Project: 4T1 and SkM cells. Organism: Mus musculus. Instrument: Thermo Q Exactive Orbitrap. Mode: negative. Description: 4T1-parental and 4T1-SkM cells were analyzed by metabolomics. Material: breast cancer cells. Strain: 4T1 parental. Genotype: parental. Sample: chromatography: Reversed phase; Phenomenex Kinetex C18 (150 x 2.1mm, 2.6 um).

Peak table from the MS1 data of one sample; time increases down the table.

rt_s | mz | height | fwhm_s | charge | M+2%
227 | 197.901 | 7.1e4 | 18 | - | -
227 | 203.868 | 5.1e4 | 2 | - | -
227 | 242.176 | 5.0e4 | 2 | - | -
227 | 142.981 | 5.0e4 | 3 | - | -
227 | 100.966 | 5.0e4 | 4 | - | -
227 | 85.006 | 4.7e4 | 2 | - | -
227 | 382.551 | 4.0e4 | 3 | 2 | -
227 | 205.867 | 4.0e4 | 2 | - | -
227 | 147.945 | 3.9e4 | 3 | - | -
227 | 216.909 | 3.8e4 | 2 | - | -
227 | 282.207 | 3.5e4 | 2 | - | -
227 | 88.039 | 3.4e4 | 6 | - | -
227 | 322.876 | 3.1e4 | 3 | - | -
227 | 348.276 | 2.5e4 | 8 | - | -
227 | 150.986 | 2.5e4 | 2 | - | -
227 | 283.192 | 2.4e4 | 2 | - | -
227 | 418.811 | 2.4e4 | 3 | - | -
227 | 89.940 | 2.4e4 | 3 | - | -
227 | 149.944 | 2.1e4 | 3 | - | -
227 | 115.002 | 1.9e4 | 11 | - | -
227 | 136.990 | 1.7e4 | 16 | - | -
227 | 199.133 | 1.6e4 | 5 | - | -
227 | 240.945 | 1.6e4 | 3 | - | -
227 | 129.018 | 1.3e4 | 5 | - | -
227 | 213.149 | 1.3e4 | 6 | - | -
227 | 183.102 | 9.3e3 | 4 | - | -
227 | 140.034 | 9.3e3 | 20 | - | -
227 | 282.252 | 8.7e3 | 3 | - | -
227 | 287.080 | 8.1e3 | 4 | - | -
228 | 216.918 | 7.3e4 | 3 | - | -
228 | 156.942 | 4.7e4 | 6 | - | -
228 | 311.169 | 3.9e4 | 2 | - | -
228 | 234.920 | 3.5e4 | 3 | - | -
228 | 402.995 | 3.4e4 | 9 | - | -
228 | 161.045 | 3.3e4 | 17 | - | -
228 | 161.889 | 3.0e4 | 3 | - | -
228 | 262.910 | 2.9e4 | 3 | - | -
228 | 254.961 | 2.9e4 | 3 | - | -
228 | 156.924 | 2.5e4 | 3 | - | -
228 | 226.943 | 2.2e4 | 3 | - | -
228 | 392.301 | 2.1e4 | 4 | - | -
228 | 166.993 | 2.1e4 | 2 | - | -
228 | 131.016 | 2.0e4 | 5 | - | -
228 | 97.974 | 2.0e4 | 3 | - | -
228 | 166.974 | 1.7e4 | 7 | - | -
228 | 318.512 | 1.6e4 | 2 | - | -
228 | 131.045 | 1.4e4 | 4 | - | -
228 | 227.165 | 1.3e4 | 4 | - | -
228 | 294.896 | 9.3e4 | 3 | - | -
228 | 426.022 | 9.1e4 | 9 | - | -
228 | 116.070 | 7.8e4 | 15 | - | -
228 | 279.870 | 6.4e4 | 4 | - | -
228 | 176.983 | 6.1e4 | 3 | - | -
228 | 144.976 | 5.9e4 | 5 | - | -
228 | 505.988 | 5.0e4 | 9 | - | -
228 | 358.844 | 4.9e4 | 3 | - | -
228 | 156.000 | 4.8e4 | 24 | - | -
228 | 164.888 | 4.8e4 | 3 | - | -
228 | 132.945 | 4.6e4 | 11 | - | -
228 | 436.821 | 4.2e4 | 4 | 1 | 52
228 | 416.815 | 3.2e4 | 3 | - | -
228 | 162.967 | 3.2e4 | 2 | - | -
228 | 194.936 | 3.0e4 | 5 | - | -
228 | 293.899 | 2.8e4 | 3 | - | -
228 | 162.888 | 2.8e4 | 3 | - | -
228 | 338.989 | 2.8e4 | 9 | - | -
228 | 132.029 | 2.4e4 | 11 | - | -
228 | 354.862 | 2.3e4 | 3 | - | -
228 | 274.888 | 2.3e4 | 3 | - | -
228 | 204.903 | 2.1e4 | 6 | - | -
228 | 171.047 | 2.1e4 | 18 | - | -
228 | 280.949 | 2.0e4 | 5 | - | -
228 | 158.889 | 1.9e4 | 3 | - | -
228 | 442.017 | 1.9e4 | 9 | - | -
228 | 163.889 | 1.8e4 | 3 | - | -
228 | 166.890 | 1.7e4 | 3 | - | -
228 | 296.892 | 1.7e4 | 3 | - | -
228 | 280.450 | 1.7e4 | 2 | - | -
228 | 372.872 | 1.6e4 | 2 | - | -
228 | 434.825 | 1.6e4 | 5 | - | -
228 | 202.903 | 1.5e4 | 4 | - | -
228 | 301.095 | 1.5e4 | 13 | - | -
228 | 300.874 | 1.5e4 | 3 | - | -
228 | 381.881 | 1.5e4 | 3 | - | -
228 | 291.903 | 1.5e4 | 4 | - | -
228 | 294.941 | 1.4e4 | 3 | - | -
228 | 78.964 | 1.4e4 | 5 | - | -
228 | 142.995 | 1.3e4 | 6 | - | -
228 | 141.981 | 1.2e4 | 5 | - | -
228 | 299.912 | 1.2e4 | 5 | - | -
228 | 285.914 | 1.1e4 | 2 | - | -
229 | 239.911 | 9.8e4 | 3 | - | -
229 | 290.903 | 9.3e4 | 4 | - | -
229 | 158.992 | 8.9e4 | 5 | - | -
229 | 171.138 | 7.9e4 | 4 | - | -
229 | 132.922 | 6.7e4 | 7 | - | -
229 | 378.852 | 6.6e4 | 3 | 1 | 60
229 | 171.019 | 5.0e4 | 11 | - | -
229 | 296.937 | 5.0e4 | 3 | - | -
229 | 241.907 | 4.5e4 | 3 | - | -
